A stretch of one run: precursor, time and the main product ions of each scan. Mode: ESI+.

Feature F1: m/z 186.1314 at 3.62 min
mz <- c(99.064, 125.100, 145.105, 146.114, 158.011, 163.116, 164.120, 167.115, 169.083, 177.018, 181.128, 181.951, 182.143, 186.132)
intensity <- c(70, 82, 224, 71, 42, 1000, 89, 79, 78, 79, 239, 110, 139, 572)

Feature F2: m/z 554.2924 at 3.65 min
mz <- c(97.991, 120.084, 143.079, 166.080, 177.053, 177.112, 183.076, 186.101, 211.145, 223.105, 231.108, 233.163, 235.091, 249.145, 257.077, 259.172, 273.078, 276.131, 277.140, 279.171, 314.208, 329.101, 329.124, 344.187, 362.118, 389.226, 408.145, 409.145, 435.208, 459.135, 531.994, 535.289, 535.315, 551.317, 552.327, 554.296)
intensity <- c(274, 695, 319, 186, 292, 296, 363, 327, 173, 177, 226, 270, 310, 234, 181, 203, 173, 1000, 372, 350, 203, 195, 181, 221, 243, 407, 177, 208, 177, 203, 203, 208, 203, 350, 230, 920)

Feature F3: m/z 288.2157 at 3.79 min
mz <- c(111.083, 153.090, 173.136, 175.041, 195.102, 217.099, 229.147, 237.115, 253.180, 263.086, 265.076, 271.194, 288.217)
intensity <- c(81, 105, 60, 32, 53, 122, 64, 71, 86, 77, 128, 79, 1000)

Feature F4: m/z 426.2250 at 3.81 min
mz <- c(120.089, 133.080, 143.083, 155.094, 157.064, 177.117, 185.139, 187.123, 209.164, 222.149, 225.152, 233.155, 235.080, 239.148, 284.061, 301.086, 310.183, 365.197, 365.218, 375.220, 379.288, 382.161, 385.195, 386.198, 389.377, 391.247, 403.202, 403.220, 424.190, 424.274, 426.221)
intensity <- c(57, 86, 64, 96, 72, 76, 68, 93, 61, 84, 84, 109, 78, 136, 55, 60, 54, 60, 73, 68, 102, 44, 1000, 143, 62, 76, 154, 144, 79, 71, 82)

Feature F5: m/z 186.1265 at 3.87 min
mz <- c(99.062, 116.999, 127.101, 128.095, 145.113, 146.109, 163.116, 164.120, 170.158, 180.855, 181.067, 181.127)
intensity <- c(94, 82, 59, 73, 99, 70, 1000, 96, 66, 53, 38, 529)

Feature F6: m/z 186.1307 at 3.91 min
mz <- c(75.024, 89.043, 103.057, 107.086, 143.958, 145.108, 162.994, 163.114, 164.119, 165.113, 167.111, 177.018, 181.126, 182.125, 186.130)
intensity <- c(85, 68, 50, 51, 45, 114, 58, 1000, 114, 43, 77, 47, 265, 100, 646)

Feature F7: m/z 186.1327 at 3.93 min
mz <- c(77.004, 89.041, 127.097, 145.107, 151.118, 163.114, 164.115, 167.054, 181.125, 182.125, 183.020, 186.130)
intensity <- c(48, 38, 124, 109, 56, 1000, 100, 33, 218, 94, 35, 924)

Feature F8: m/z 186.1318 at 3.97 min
mz <- c(107.056, 127.092, 135.083, 139.080, 145.106, 146.101, 149.109, 162.006, 163.114, 164.094, 164.116, 181.125, 186.132)
intensity <- c(40, 85, 79, 50, 83, 30, 69, 70, 1000, 35, 48, 414, 651)

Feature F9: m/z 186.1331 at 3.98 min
mz <- c(98.068, 103.059, 127.096, 128.090, 141.085, 145.106, 163.114, 164.117, 181.010, 181.125, 182.125, 186.129)
intensity <- c(50, 74, 103, 104, 87, 182, 1000, 252, 51, 446, 68, 554)

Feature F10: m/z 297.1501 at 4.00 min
mz <- c(141.093, 163.044, 178.076, 193.122, 195.073, 199.167, 207.221, 211.068, 218.109, 219.060, 223.078, 233.104, 235.132, 237.095, 237.162, 238.104, 239.099, 244.106, 245.153, 253.079, 259.092, 261.043, 276.262, 278.176, 279.135, 281.172, 297.152)
intensity <- c(176, 286, 171, 163, 396, 298, 139, 286, 176, 220, 224, 237, 143, 347, 139, 200, 61, 200, 212, 171, 294, 151, 180, 204, 416, 163, 1000)

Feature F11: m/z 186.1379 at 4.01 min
mz <- c(75.028, 95.015, 99.063, 107.053, 121.069, 125.091, 127.096, 145.103, 163.115, 164.115, 167.137, 181.124, 183.125)
intensity <- c(39, 36, 32, 41, 46, 40, 89, 79, 1000, 121, 48, 229, 39)

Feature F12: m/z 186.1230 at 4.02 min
mz <- c(107.055, 127.088, 145.105, 162.837, 163.115, 164.117, 168.105, 178.225, 180.021, 181.101, 181.124, 182.120)
intensity <- c(72, 76, 197, 66, 1000, 153, 65, 74, 66, 121, 193, 76)

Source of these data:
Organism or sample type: Homo sapiens
MS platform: maXis
Study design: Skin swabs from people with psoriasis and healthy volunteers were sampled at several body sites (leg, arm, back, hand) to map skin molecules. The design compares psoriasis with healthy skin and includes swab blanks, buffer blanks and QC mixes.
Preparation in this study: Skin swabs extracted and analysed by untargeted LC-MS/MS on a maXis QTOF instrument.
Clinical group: psoriasis
Material: skin swab
Study: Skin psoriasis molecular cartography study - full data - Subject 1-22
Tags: Skin, Psoriasis
Accession: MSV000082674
